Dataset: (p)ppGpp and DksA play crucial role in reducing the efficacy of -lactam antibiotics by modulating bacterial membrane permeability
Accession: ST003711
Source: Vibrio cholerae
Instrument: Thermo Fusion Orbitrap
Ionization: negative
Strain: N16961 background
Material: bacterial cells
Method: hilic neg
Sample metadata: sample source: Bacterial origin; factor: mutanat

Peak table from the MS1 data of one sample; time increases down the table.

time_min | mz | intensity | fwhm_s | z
22.01 | 736.3920 | 5.9e3 | 28 | -
22.01 | 119.0249 | 5.2e3 | 18 | -
22.04 | 128.9594 | 4.9e4 | 16 | -
22.07 | 160.8419 | 3.5e4 | 35 | -
22.07 | 444.6250 | 6.0e3 | 71 | -
22.07 | 332.7731 | 5.1e3 | 41 | -
22.10 | 658.4664 | 7.5e3 | 62 | -
22.13 | 207.1391 | 5.6e3 | 126 | -
22.13 | 828.2938 | 4.9e3 | 50 | -
22.19 | 155.8655 | 5.5e3 | 58 | -
22.19 | 132.9541 | 4.9e3 | 19 | -
22.22 | 128.9594 | 5.0e4 | 11 | -
22.25 | 201.8020 | 1.2e4 | 51 | -
22.25 | 282.9032 | 5.8e3 | 60 | -
22.25 | 468.2475 | 5.5e3 | 44 | -
22.25 | 380.8803 | 5.0e3 | 37 | -
22.27 | 108.0214 | 6.0e3 | 16 | -
22.27 | 664.4550 | 6.0e3 | 35 | -
22.30 | 518.5574 | 6.7e3 | 27 | -
22.30 | 140.0237 | 5.1e3 | 46 | -
22.36 | 736.3933 | 4.9e3 | 7 | -
22.42 | 209.8535 | 5.2e3 | 44 | -
22.42 | 113.0606 | 5.0e3 | 46 | -
22.45 | 748.3417 | 5.2e3 | 18 | -
22.48 | 358.8335 | 5.1e3 | 28 | -
22.54 | 770.3345 | 5.4e3 | 21 | -
22.54 | 350.7966 | 4.9e3 | 27 | -
22.57 | 647.4406 | 5.8e3 | 14 | -
22.63 | 459.0425 | 5.2e3 | 97 | -
22.66 | 162.8390 | 4.8e4 | 62 | -
22.69 | 255.8223 | 5.1e3 | 25 | -
22.75 | 320.8042 | 5.6e3 | 14 | -
